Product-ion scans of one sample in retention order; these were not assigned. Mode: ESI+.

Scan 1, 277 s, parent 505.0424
- 503.3209/100
- 505.0441/49
- 329.0061/23
- 331.0085/14
- 146.0949/11
- 309.0280/11
- 445.2649/10
- 222.1853/9
- 263.0126/9
- 451.9687/9
- 369.2920/8
- 249.0014/7
- 405.6523/7
- 325.1763/7
- 230.1608/6
- 469.4168/6
- 251.0027/6
- 174.1802/6
- 195.1290/6
- 204.1467/5
- 234.1637/5
- 219.1213/5
- 334.2032/5
- 362.1944/5
- 180.8697/5
- 311.0598/5
- 81.0696/5
- 161.1315/5

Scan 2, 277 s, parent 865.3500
- 865.3489/100
- 133.0824/18
- 862.3854/12
- 386.0919/12
- 265.1558/10
- 323.0648/9
- 385.1024/9
- 694.9564/9
- 674.9092/9
- 766.3258/9
- 862.5723/8
- 89.0645/8
- 80.0526/8
- 277.0745/7
- 397.8196/7
- 695.0468/7
- 861.7188/7
- 134.0864/7
- 238.9346/7
- 303.1402/7
- 489.1327/7
- 504.2439/7
- 505.3301/7
- 561.9844/7
- 863.2173/7
- 795.4796/7
- 808.9319/7
- 857.4402/7

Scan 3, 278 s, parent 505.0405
- 503.3214/100
- 505.0468/28
- 228.1274/16
- 311.0235/11
- 414.4832/10
- 445.5220/10
- 373.0957/10
- 409.0524/9
- 158.9747/9
- 336.9942/9
- 386.1673/9
- 349.0152/8
- 342.0110/8
- 430.2869/8
- 329.0212/8
- 177.1162/7
- 261.1597/7
- 214.0286/7
- 280.8057/7
- 417.1474/7
- 308.7084/7
- 437.5034/7
- 129.0935/6
- 81.0678/6
- 299.1075/6
- 408.9634/6
- 496.2730/6
- 503.2140/6

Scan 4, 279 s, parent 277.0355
- 160.9723/100
- 158.9752/27
- 162.9704/17
- 162.0215/14
- 116.0000/9
- 186.0820/8
- 155.0813/8
- 129.0668/7
- 160.9439/7
- 149.0328/6
- 247.9925/6
- 121.0269/6
- 162.9936/6
- 235.9509/5
- 159.9828/5
- 161.9708/5
- 275.0312/5
- 201.9418/5
- 239.9782/5
- 163.1470/4
- 275.2812/4
- 240.1105/4

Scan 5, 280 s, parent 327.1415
- 327.1450/100
- 253.0691/13
- 165.0565/11
- 149.1349/11
- 268.1938/11
- 155.0855/9
- 177.0064/9
- 95.0501/9
- 323.0717/9
- 325.2489/9
- 153.0173/7
- 165.1584/7
- 141.0657/7
- 169.0981/7
- 227.0743/7
- 325.2292/7
- 281.1377/6
- 293.2129/6
- 159.0635/6
- 244.0104/6
- 171.1174/6
- 171.9865/6
- 325.1476/6
- 150.9998/5
- 212.0056/5
- 227.0256/5
- 297.1041/5
- 163.1126/4

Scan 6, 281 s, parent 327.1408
- 327.1411/100
- 281.1410/13
- 287.1449/10
- 123.0002/8
- 110.0890/7
- 188.1547/6
- 281.9194/6
- 293.2114/6
- 276.1443/6
- 278.2207/6
- 308.9330/6
- 121.1021/6
- 281.1120/6
- 284.1740/6
- 129.1034/5
- 205.0004/5
- 155.1099/5
- 205.1064/5
- 281.2310/5
- 309.1325/4

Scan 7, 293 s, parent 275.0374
- 158.9769/100
- 275.0381/28
- 159.9798/17
- 160.9722/13
- 129.0650/6
- 177.1229/6
- 129.9921/6
- 203.0880/5
- 208.1228/5
- 241.0571/5
- 266.1398/5
- 158.9400/5
- 266.1960/4
- 177.9761/4
- 256.2572/4
- 100.0720/4
- 171.1370/4
- 262.0641/4
- 255.1751/4
- 273.1874/4
- 218.0500/4
- 231.2517/4
- 255.2170/3

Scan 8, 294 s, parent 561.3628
- 561.3597/100
- 558.4240/11
- 484.0468/11
- 284.1178/10
- 155.0950/9
- 512.2534/9
- 521.9121/9
- 159.0036/9
- 237.1277/9
- 413.2968/9
- 89.0647/9
- 377.3076/9
- 469.2222/9
- 389.1641/8
- 520.1529/8
- 327.2029/8
- 369.1744/8
- 81.0704/7
- 237.0885/7
- 541.0289/7
- 527.2409/7
- 541.6619/7
- 495.2317/7
- 501.2157/7
- 269.1006/7
- 314.2141/7
- 331.1790/7
- 517.2861/7

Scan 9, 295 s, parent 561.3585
- 561.3571/100
- 87.0449/8
- 102.0666/7
- 359.0396/6
- 504.2258/6
- 199.1075/6
- 558.4009/6
- 119.0859/6
- 173.1592/6
- 412.2349/6
- 505.2574/5
- 494.2987/5
- 528.4472/5
- 365.1955/5
- 171.1144/5
- 295.1525/5
- 317.1505/5
- 387.2368/5
- 281.8749/5
- 552.7766/5
- 233.1751/4
- 558.8416/4
- 259.2600/4
- 493.2709/4
- 495.2881/4
- 524.2993/4
- 148.9612/4
- 221.1353/4

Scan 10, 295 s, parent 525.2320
- 525.2343/100
- 203.1417/21
- 316.1124/16
- 238.1031/15
- 204.0706/12
- 283.0097/11
- 405.1862/10
- 452.2571/10
- 475.1640/10
- 406.2444/9
- 161.0971/9
- 162.0987/9
- 214.1603/8
- 187.1111/8
- 305.1338/8
- 375.8837/8
- 382.7337/8
- 486.2510/8
- 142.9997/7
- 96.0860/7
- 133.1032/7
- 244.0853/7
- 363.1200/7
- 478.7962/7
- 516.3004/7
- 80.9476/7
- 217.0290/7
- 261.0022/7

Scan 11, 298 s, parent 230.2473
- 230.2451/100
- 212.2357/14
- 137.0545/7
- 145.8551/7
- 109.1002/6
- 203.0646/6
- 174.1451/6
- 159.9546/6
- 136.9376/5
- 208.9538/3

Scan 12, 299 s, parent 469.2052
- 469.2075/100
- 467.2223/90
- 407.2060/39
- 147.1133/38
- 347.1724/21
- 349.1642/19
- 409.1891/17
- 225.0040/13
- 410.2053/13
- 119.0830/12
- 105.0693/9
- 187.1483/9
- 467.1628/8
- 211.0723/8
- 79.0226/8
- 146.1040/7
- 413.2794/7
- 447.1717/7
- 107.0483/7
- 326.2118/7
- 273.1284/6
- 125.0992/6
- 133.0841/6
- 79.0525/6
- 455.3319/6
- 432.3082/5
- 449.2500/5
- 412.2808/5

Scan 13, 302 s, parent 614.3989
- 383.3299/100
- 559.3631/86
- 577.3739/58
- 401.3433/44
- 365.3185/24
- 560.3674/21
- 384.3282/19
- 578.3823/16
- 402.3408/16
- 385.3403/13
- 541.3492/13
- 561.3713/13
- 437.3590/12
- 141.0162/11
- 233.1676/9
- 419.3718/8
- 611.2645/8
- 159.1160/8
- 255.2148/8
- 542.3472/8
- 612.2761/7
- 221.1368/7
- 399.3324/7
- 526.0417/7
- 145.0989/6
- 251.1857/6
- 173.1306/6
- 289.2488/5

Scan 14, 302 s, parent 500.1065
- 275.0369/100
- 224.0754/87
- 158.9755/77
- 277.0345/72
- 160.9718/45
- 276.0412/19
- 129.0698/17
- 279.0308/14
- 206.0647/13
- 159.9783/12
- 225.0798/10
- 141.0177/7
- 162.9701/6
- 161.9776/6
- 278.0400/6
- 500.1029/3
- 128.0608/3
- 130.0736/3
- 91.0527/3
- 122.9987/3
- 111.0095/3
- 274.8466/2
- 498.1114/2
- 161.0471/2
- 417.0550/2
- 410.0605/2
- 216.7922/2
- 203.0818/2

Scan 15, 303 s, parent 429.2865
- 429.2811/100
- 413.3010/51
- 133.0611/30
- 171.1165/22
- 411.3035/22
- 239.1787/19
- 161.1373/13
- 119.0892/13
- 387.2302/13
- 414.3115/13
- 135.0652/12
- 231.1767/12
- 413.2637/10
- 155.0816/9
- 163.1011/9
- 367.2984/9
- 320.2416/8
- 122.1023/8
- 267.1725/8
- 363.1558/8
- 185.1495/8
- 285.2035/8
- 356.1120/8
- 409.1630/8
- 228.1463/7
- 255.2061/7
- 403.1497/7
- 417.1230/7

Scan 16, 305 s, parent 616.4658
- 616.4672/100
- 117.0905/68
- 599.4344/65
- 245.9380/56
- 243.9451/53
- 289.9445/53
- 267.9414/50
- 266.9261/48
- 393.9664/47
- 175.1291/46
- 321.1506/42
- 291.9390/37
- 614.3810/35
- 288.9281/33
- 248.9196/30
- 241.1960/28
- 247.9312/28
- 269.9378/28
- 475.9899/28
- 227.9277/26
- 274.9318/26
- 411.9767/26
- 425.3093/25
- 540.0154/25
- 351.9625/24
- 133.0817/22
- 204.9760/22
- 558.0276/22

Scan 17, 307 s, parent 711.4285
- 413.2679/100
- 708.4061/20
- 709.4070/10
- 691.2307/10
- 111.0685/10
- 703.3694/9
- 355.2708/9
- 411.2608/9
- 654.3345/9
- 196.0321/8
- 462.0803/8
- 373.2613/8
- 709.2570/8
- 205.0384/8
- 400.2385/8
- 487.1913/8
- 97.1006/8
- 416.1121/8
- 443.7474/8
- 185.1091/7
- 397.1982/7
- 697.4420/7
- 412.6630/6
- 209.1330/6
- 499.9658/6
- 660.2766/6
- 707.4049/6
- 99.9849/6

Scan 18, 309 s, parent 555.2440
- 555.2449/100
- 145.1039/12
- 133.0762/11
- 124.0828/11
- 435.1877/10
- 233.1508/10
- 532.7555/10
- 89.0606/10
- 434.2290/9
- 495.2082/9
- 79.0549/9
- 530.1744/8
- 287.1292/8
- 193.0540/8
- 495.4174/8
- 311.1087/7
- 373.2031/7
- 553.2685/7
- 474.5698/7
- 194.9848/7
- 259.0880/7
- 260.1133/7
- 305.1542/7
- 493.3413/7
- 157.1068/7
- 241.0504/7
- 407.1718/7
- 436.1981/7

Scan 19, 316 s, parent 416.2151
- 119.0849/100
- 135.0788/12
- 120.0896/11
- 416.2177/6
- 281.1357/4
- 107.0844/3
- 91.0530/2
- 277.0036/2
- 221.1511/2
- 391.1384/2
- 85.0240/2
- 295.1153/2
- 136.0845/1
- 258.9940/1
- 103.0404/1
- 147.0645/1
- 287.1232/1
- 341.6870/1
- 409.1617/1
- 347.4146/1
- 105.0680/1
- 373.1469/1

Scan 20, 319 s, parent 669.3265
- 357.1424/100
- 358.1592/13
- 359.1414/11
- 265.1759/8
- 475.3791/7
- 425.7507/6
- 553.9900/6
- 210.0825/6
- 265.1494/6
- 373.9871/6
- 424.1700/5
- 359.2631/5
- 355.9441/5
- 369.2264/5
- 636.3749/5
- 283.2675/5
- 343.1267/5
- 356.8070/5
- 414.2134/5
- 611.2715/5
- 161.1233/5
- 608.5520/5
- 149.1335/5
- 327.1956/4
- 612.3463/4
- 142.0744/4
- 175.1436/4
- 211.1922/4

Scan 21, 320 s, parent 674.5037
- 674.5071/100
- 357.1470/53
- 117.0888/44
- 657.4779/33
- 343.1285/32
- 285.8465/25
- 358.1465/23
- 233.1794/18
- 311.1933/18
- 350.2443/18
- 359.1610/17
- 415.1595/17
- 616.1800/16
- 174.1053/16
- 350.2735/16
- 433.2395/16
- 151.1540/15
- 175.1311/15
- 638.7789/15
- 669.3391/15
- 227.1031/15
- 131.0695/14
- 197.1340/14
- 337.2395/14
- 255.1758/14
- 659.4879/14
- 124.0815/13
- 251.1725/12

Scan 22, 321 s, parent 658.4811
- 117.0889/100
- 233.1719/70
- 175.1335/64
- 343.1288/33
- 357.1471/28
- 655.3259/22
- 658.4785/21
- 165.0920/20
- 291.2188/20
- 656.3710/20
- 617.1646/18
- 616.2094/16
- 118.0937/15
- 557.1656/13
- 616.1652/12
- 344.1308/12
- 99.0780/11
- 569.2952/10
- 479.2747/10
- 429.2672/10
- 176.1279/9
- 292.2288/9
- 596.3407/9
- 483.3557/9
- 350.2581/9
- 639.1057/9
- 349.2666/8
- 425.3453/8

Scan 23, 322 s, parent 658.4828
- 117.0904/100
- 233.1764/73
- 175.1322/64
- 357.1458/43
- 343.1310/32
- 115.0749/28
- 291.2213/24
- 349.2500/22
- 176.1365/21
- 159.1344/18
- 658.4818/17
- 557.1719/16
- 616.1777/15
- 443.3208/14
- 619.3877/13
- 155.1324/13
- 248.8065/12
- 144.0740/11
- 292.2162/11
- 462.3251/11
- 133.0867/11
- 655.2690/11
- 198.1297/10
- 655.3195/10
- 656.3410/10
- 445.3299/10
- 118.0935/10
- 183.1765/10

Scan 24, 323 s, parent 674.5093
- 359.1407/100
- 674.5127/66
- 657.5003/62
- 357.1487/61
- 183.1746/44
- 245.1990/44
- 117.0906/39
- 171.1132/38
- 424.7485/36
- 176.1323/31
- 162.1420/30
- 376.1608/30
- 115.0345/28
- 617.0394/28
- 672.5616/27
- 619.3969/25
- 671.3882/25
- 173.1100/24
- 190.1186/24
- 247.1517/24
- 317.2191/24
- 325.0399/24
- 358.1411/24
- 671.2104/24
- 672.3464/24
- 207.1148/23
- 85.0632/21
- 555.3124/21

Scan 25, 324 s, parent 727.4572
- 415.2822/100
- 416.2840/83
- 433.3011/31
- 665.3096/31
- 417.2889/20
- 335.1754/18
- 358.2815/18
- 725.3318/17
- 183.0782/17
- 357.2845/17
- 179.0845/12
- 357.1495/12
- 431.2734/11
- 353.1904/11
- 179.1784/10
- 191.1422/10
- 359.2906/10
- 592.6117/10
- 357.2319/9
- 167.0795/8
- 222.1549/8
- 204.1784/8
- 169.1065/8
- 253.1366/8
- 635.4048/8
- 89.0596/8
- 298.1685/8
- 336.2219/8

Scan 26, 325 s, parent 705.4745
- 357.2794/100
- 358.2810/28
- 135.1173/15
- 339.2738/10
- 221.1565/8
- 376.3080/7
- 175.1456/6
- 95.0817/6
- 375.2931/6
- 395.2543/6
- 191.1109/6
- 251.1400/5
- 684.3579/5
- 243.1460/5
- 219.1732/5
- 161.1386/5
- 476.2519/5
- 160.0461/4
- 162.1352/4
- 601.3522/4
- 129.0687/4
- 183.1105/4
- 207.1426/4
- 115.0741/4
- 179.1031/4
- 149.1342/4
- 199.1269/4
- 210.1496/4

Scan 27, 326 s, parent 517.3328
- 517.3316/100
- 515.3086/10
- 405.1667/8
- 350.1473/6
- 241.1279/5
- 469.1460/5
- 149.0952/5
- 479.3487/5
- 494.0262/4
- 133.0714/4
- 309.2090/4
- 321.2625/4
- 515.3856/4
- 434.1864/4
- 155.0674/4
- 331.1711/4
- 391.1426/4
- 454.1091/4
- 157.0776/4
- 307.1485/4
- 428.1571/4
- 276.1836/3
- 298.1689/3
- 474.2768/3
- 105.0676/3
- 185.1174/3
- 505.1657/3
- 515.2625/3

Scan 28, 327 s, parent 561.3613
- 561.3625/100
- 528.7432/11
- 503.3592/9
- 251.1164/7
- 155.1058/7
- 201.1299/7
- 557.6586/7
- 188.1001/6
- 200.1509/6
- 123.1143/6
- 269.1411/6
- 166.1233/6
- 375.2141/6
- 442.2036/5
- 90.0622/5
- 171.1192/5
- 259.1615/5
- 403.1866/5
- 485.2875/5
- 504.3568/5
- 546.3663/5
- 163.1091/5
- 321.2068/5
- 134.1020/5
- 170.0812/5
- 358.1511/5
- 229.1946/4
- 253.1167/4

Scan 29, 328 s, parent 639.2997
- 639.3001/100
- 199.1482/28
- 579.2715/24
- 89.0585/20
- 581.2630/16
- 582.2551/16
- 165.0934/15
- 627.3398/15
- 460.2459/15
- 636.3243/15
- 169.1108/14
- 257.1924/13
- 109.0634/13
- 289.2155/12
- 309.1939/12
- 619.0308/12
- 124.1209/11
- 127.0735/11
- 555.2952/11
- 604.3054/11
- 637.0173/11
- 95.0848/11
- 175.1523/11
- 183.1292/11
- 81.0322/10
- 102.0662/10
- 325.2528/10
- 580.2630/10

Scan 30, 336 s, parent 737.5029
- 737.5038/100
- 735.4532/14
- 499.2201/4
- 734.4329/3
- 291.2383/2
- 717.3173/2
- 677.4473/2
- 713.3374/2
- 734.3716/2
- 506.6052/2
- 679.2538/2
- 195.1249/2
- 715.3481/2
- 155.0893/2
- 567.7529/2
- 474.3197/2
- 563.3754/2
- 130.0724/2
- 679.3080/2
- 414.2614/2
- 353.1699/2
- 638.2615/2
- 678.4347/2
- 708.9500/2
- 129.0676/1
- 261.1737/1
- 406.1861/1
- 552.2740/1

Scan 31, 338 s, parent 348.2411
- 151.1465/100
- 95.0842/38
- 211.1652/37
- 81.0681/25
- 271.1861/20
- 109.0995/16
- 96.0879/14
- 272.1922/13
- 99.0405/12
- 152.1485/12
- 158.9755/10
- 210.1924/10
- 209.1911/10
- 275.0360/9
- 346.0842/9
- 99.0699/8
- 233.0948/7
- 291.2329/7
- 227.0445/7
- 346.3256/7
- 232.9906/5
- 250.1066/5
- 136.1197/5

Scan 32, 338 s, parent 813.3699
- 811.3772/100
- 753.3370/38
- 693.3160/30
- 171.1188/23
- 168.0920/21
- 631.2899/21
- 372.8211/20
- 809.3597/18
- 419.1787/17
- 573.2712/17
- 165.0710/16
- 727.3523/16
- 157.1008/15
- 215.1126/15
- 754.3271/15
- 451.2569/14
- 311.2049/14
- 317.1474/14
- 161.1275/13
- 191.0524/13
- 243.1494/13
- 312.2103/13
- 209.1385/13
- 171.0101/12
- 218.9806/12
- 437.1882/12
- 750.3564/12
- 493.4240/12

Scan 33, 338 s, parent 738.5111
- 738.5042/100
- 297.1895/6
- 371.1639/5
- 473.9288/5
- 133.0887/4
- 338.1736/4
- 736.3688/4
- 261.1759/3
- 642.6690/3
- 153.0792/3
- 695.3137/3
- 129.0563/3
- 734.7374/3
- 681.3171/3
- 151.1411/3
- 320.1709/3
- 227.1800/3
- 253.0797/3
- 411.2036/3
- 476.3195/3
- 572.5464/2
- 79.0491/2
- 109.0988/2
- 121.0630/2
- 389.2307/2
- 499.2402/2
- 637.4999/2
- 706.7814/2

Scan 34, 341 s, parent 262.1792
- 262.1814/100
- 229.1459/36
- 244.1689/32
- 245.1720/19
- 214.1242/13
- 230.1478/10
- 256.1125/4
- 178.0871/3
- 215.1218/3
- 243.7505/3
- 244.1276/3
- 144.0778/3
- 188.1025/3

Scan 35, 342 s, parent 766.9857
- 590.9514/100
- 372.8210/67
- 546.9274/43
- 591.9561/23
- 201.0912/18
- 547.9310/7
- 159.0408/5
- 592.9498/4
- 159.0279/4
- 202.0923/4
- 250.0615/4
- 765.4425/4
- 547.8654/3
- 439.2877/3
- 373.8206/3
- 293.0612/3
- 141.0187/3
- 747.4052/3
- 652.3760/3
- 726.2729/3
- 673.5013/2
- 232.9066/2
- 145.0591/2
- 147.0813/2
- 480.9999/2
- 725.4434/2
- 765.1263/2
- 133.0814/2

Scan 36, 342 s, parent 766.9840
- 590.9523/100
- 372.8194/47
- 591.9584/26
- 546.9224/24
- 201.0903/16
- 547.9315/7
- 373.8230/7
- 765.1619/7
- 133.0819/6
- 707.3286/6
- 159.0425/5
- 177.1246/4
- 592.9579/4
- 439.2323/3
- 650.3282/3
- 85.0274/3
- 590.4963/3
- 688.5149/3
- 254.1399/3
- 241.1944/3
- 699.3810/3
- 377.9718/2
- 439.1714/2
- 538.7460/2
- 565.3319/2
- 159.1140/2
- 215.0327/2
- 417.2077/2

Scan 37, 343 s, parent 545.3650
- 545.3637/100
- 485.7613/6
- 155.1352/5
- 503.1990/5
- 221.1378/4
- 504.3483/4
- 161.0968/4
- 194.1648/4
- 161.1327/4
- 291.1821/4
- 119.0834/3
- 125.0743/3
- 275.1071/3
- 200.0919/3
- 339.2937/3
- 359.1444/3
- 126.0755/3
- 527.3547/3
- 120.0557/3
- 243.2152/3
- 322.1785/3
- 388.2882/3
- 424.2743/3
- 505.3029/3
- 86.0975/3
- 192.9558/3
- 505.1898/3
- 172.0457/3

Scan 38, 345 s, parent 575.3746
- 575.3745/100
- 177.1096/15
- 573.3496/14
- 573.3999/12
- 155.0898/9
- 201.1642/9
- 271.2122/9
- 273.1608/8
- 207.0528/7
- 439.2758/7
- 379.3133/7
- 90.0603/7
- 171.1150/7
- 321.1978/6
- 199.1682/6
- 124.0765/6
- 515.5366/6
- 572.0931/6
- 125.0570/5
- 381.9419/5
- 102.1283/5
- 213.1652/5
- 215.1736/5
- 319.2314/5
- 433.8911/5
- 515.3748/5
- 529.3388/5
- 254.0979/5

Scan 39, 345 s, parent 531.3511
- 531.3473/100
- 529.3303/21
- 383.1522/9
- 437.1935/9
- 124.0803/8
- 442.1941/7
- 479.8191/7
- 385.1773/6
- 128.0535/6
- 119.0874/5
- 388.8117/5
- 452.3485/5
- 171.0353/5
- 173.0845/5
- 420.1808/5
- 470.5219/5
- 83.0851/5
- 491.3195/5
- 355.2127/4
- 485.3589/4
- 491.9114/4
- 166.0908/4
- 222.1373/4
- 395.2534/4
- 528.7785/4
- 214.1682/4
- 229.2239/4
- 398.1349/4

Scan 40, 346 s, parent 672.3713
- 669.3139/100
- 672.3658/71
- 339.2916/59
- 162.0758/56
- 670.3130/38
- 609.3118/34
- 227.1836/30
- 340.2935/30
- 549.2687/24
- 89.0604/23
- 177.1146/22
- 188.1009/20
- 168.1142/20
- 265.1645/19
- 349.1797/17
- 604.5482/17
- 170.1032/14
- 493.3004/14
- 502.3028/14
- 173.0172/14
- 339.2581/13
- 271.2204/12
- 311.2583/12
- 190.1170/12
- 311.1656/12
- 669.6725/12
- 325.2761/11
- 514.3320/11

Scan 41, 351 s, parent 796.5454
- 796.5482/100
- 793.5266/9
- 794.4955/8
- 793.4839/7
- 792.5913/7
- 235.1553/5
- 143.0756/5
- 528.1696/5
- 793.6909/4
- 737.4171/4
- 347.1984/4
- 639.3945/4
- 681.3488/4
- 793.9773/4
- 176.1364/4
- 440.2213/4
- 406.2545/3
- 401.2099/3
- 410.2331/3
- 459.2737/3
- 507.2612/3
- 460.7025/3
- 659.4693/3
- 758.3300/3
- 145.0632/3
- 169.1014/3
- 397.2489/3
- 87.0430/3

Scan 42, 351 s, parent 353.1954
- 353.1946/100
- 351.2115/13
- 89.0579/10
- 293.1694/9
- 291.1924/8
- 335.2739/6
- 95.0864/6
- 331.3020/5
- 195.1175/5
- 133.1025/4
- 196.1209/4
- 151.1485/4
- 228.1491/4
- 332.2970/4
- 277.1770/3
- 211.1696/3
- 133.0838/3

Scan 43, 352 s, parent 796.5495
- 796.5489/100
- 793.4916/14
- 454.2943/10
- 313.2766/8
- 794.4368/5
- 794.4946/5
- 792.6079/5
- 792.4290/4
- 89.0598/4
- 389.2491/4
- 793.9812/4
- 385.1733/3
- 445.2589/3
- 602.3369/3
- 791.7544/3
- 792.8496/3
- 685.3303/3
- 565.5222/3
- 750.3472/3
- 480.2571/3
- 435.2933/3
- 451.7321/3
- 146.0473/2
- 457.3022/2
- 794.5609/2
- 247.0322/2
- 675.3494/2
- 688.0355/2

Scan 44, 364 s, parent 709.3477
- 707.3751/100
- 649.3229/93
- 589.3075/74
- 529.2674/59
- 177.1091/48
- 590.2980/44
- 471.2624/36
- 169.0992/34
- 469.2551/33
- 232.1317/30
- 650.3253/29
- 372.2507/28
- 303.6993/27
- 661.3969/25
- 675.7117/24
- 705.4616/24
- 147.0829/23
- 276.1516/23
- 190.1349/22
- 652.3190/22
- 662.9722/22
- 165.0427/22
- 143.0890/20
- 169.0148/20
- 170.1089/20
- 377.3042/20
- 575.1031/20
- 662.1450/20

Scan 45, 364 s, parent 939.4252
- 939.4294/100
- 879.3851/19
- 183.1177/15
- 585.2908/14
- 519.2615/14
- 600.1304/13
- 385.1765/13
- 155.0706/12
- 467.4920/12
- 481.3190/12
- 880.4094/12
- 599.1250/11
- 151.0732/11
- 465.2602/10
- 133.0831/10
- 482.2827/10
- 669.3235/10
- 292.9840/10
- 135.1172/9
- 520.2736/9
- 819.3660/9
- 411.1906/9
- 564.7743/9
- 583.2219/9
- 84.0232/9
- 145.0991/9
- 169.0964/9
- 170.0474/9

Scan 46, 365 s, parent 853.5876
- 853.5931/100
- 183.1169/9
- 133.0858/7
- 757.4439/6
- 247.2103/6
- 851.5530/6
- 553.2708/5
- 793.3525/5
- 613.3170/5
- 335.2706/5
- 433.2347/5
- 479.2618/5
- 370.2012/4
- 210.0854/4
- 821.8439/4
- 849.6045/4
- 133.0648/4
- 136.1201/4
- 246.9450/4
- 257.1483/4
- 795.4230/4
- 150.0585/4
- 89.0606/4
- 177.1149/4
- 748.4838/4
- 282.2780/4
- 459.2469/4
- 720.9476/4

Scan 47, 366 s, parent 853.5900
- 853.5883/100
- 851.5542/5
- 133.0855/3
- 121.0654/2
- 850.6262/2
- 795.4304/2
- 851.4096/2
- 851.6363/2
- 493.2604/1
- 793.3491/1
- 163.0309/1
- 240.1598/1
- 504.3347/1
- 849.6697/1
- 199.1473/1
- 384.6906/1
- 680.4230/1
- 793.5433/1
- 829.4535/1
- 131.0796/1
- 253.1621/1
- 273.1966/1
- 387.1986/1
- 793.3983/1
- 849.4643/1
- 117.0891/1
- 120.0895/1
- 210.1120/1

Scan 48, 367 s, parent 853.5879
- 853.5876/100
- 81.0718/3
- 851.6472/3
- 793.3881/2
- 852.0253/2
- 851.5102/2
- 851.5499/2
- 732.0084/2
- 494.2697/1
- 794.3937/1
- 115.0737/1
- 175.1401/1
- 235.1469/1
- 654.3674/1
- 733.3200/1
- 735.3832/1
- 199.1190/1
- 253.1419/1
- 348.3916/1
- 484.8934/1
- 820.0059/1
- 732.4115/1
- 694.4473/1
- 147.1208/1
- 168.9962/1
- 233.1799/1
- 495.2702/1
- 712.3419/1

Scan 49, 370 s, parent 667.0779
- 667.0789/100
- 133.0851/92
- 89.0584/51
- 665.4256/51
- 177.1128/45
- 221.1380/31
- 144.0771/24
- 247.2046/24
- 291.2295/22
- 661.7324/22
- 661.4045/21
- 199.1221/19
- 243.1506/19
- 175.0987/17
- 87.0425/16
- 85.1012/15
- 232.1305/14
- 210.1178/14
- 333.2130/14
- 188.1040/14
- 660.4243/14
- 664.4413/13
- 495.2492/13
- 451.2302/13
- 662.0664/12
- 121.0628/12
- 265.1672/12
- 659.7406/12

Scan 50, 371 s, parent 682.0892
- 682.0886/100
- 133.0845/63
- 89.0598/53
- 680.4303/50
- 680.1005/49
- 177.1129/39
- 121.0663/30
- 221.1349/25
- 495.2575/21
- 247.2058/18
- 291.2299/17
- 451.2314/16
- 188.1023/15
- 210.1133/15
- 102.0662/14
- 407.2054/14
- 175.0915/14
- 212.1321/13
- 243.1490/13
- 655.3578/13
- 674.7501/13
- 363.1819/12
- 117.0885/11
- 676.7622/10
- 144.0768/10
- 678.7845/10
- 232.1289/10
- 408.2103/10

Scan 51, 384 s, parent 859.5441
- 859.5405/100
- 855.5961/6
- 133.0863/3
- 856.5901/2
- 773.4326/2
- 248.2089/2
- 857.0370/2
- 200.1007/1
- 247.2004/1
- 799.4053/1
- 242.2879/1
- 595.3242/1
- 291.2365/1
- 177.1043/1
- 523.2742/1
- 856.0469/1
- 85.1015/1
- 450.1938/1
- 132.0726/1
- 857.5906/1
- 292.2397/1
- 261.2131/1
- 419.2297/1
- 856.4723/1
- 337.9324/1
- 774.4407/1
- 726.4061/1
- 679.3894/1

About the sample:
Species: Homo sapiens
MS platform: maXis impact HD
Method: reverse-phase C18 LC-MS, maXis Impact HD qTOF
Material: stool (fecal swab)
Extract: 90% ethanol-water
Title: American Gut Phase 1 - Metabolomics
Keywords: human, stool, fecal, metabolome
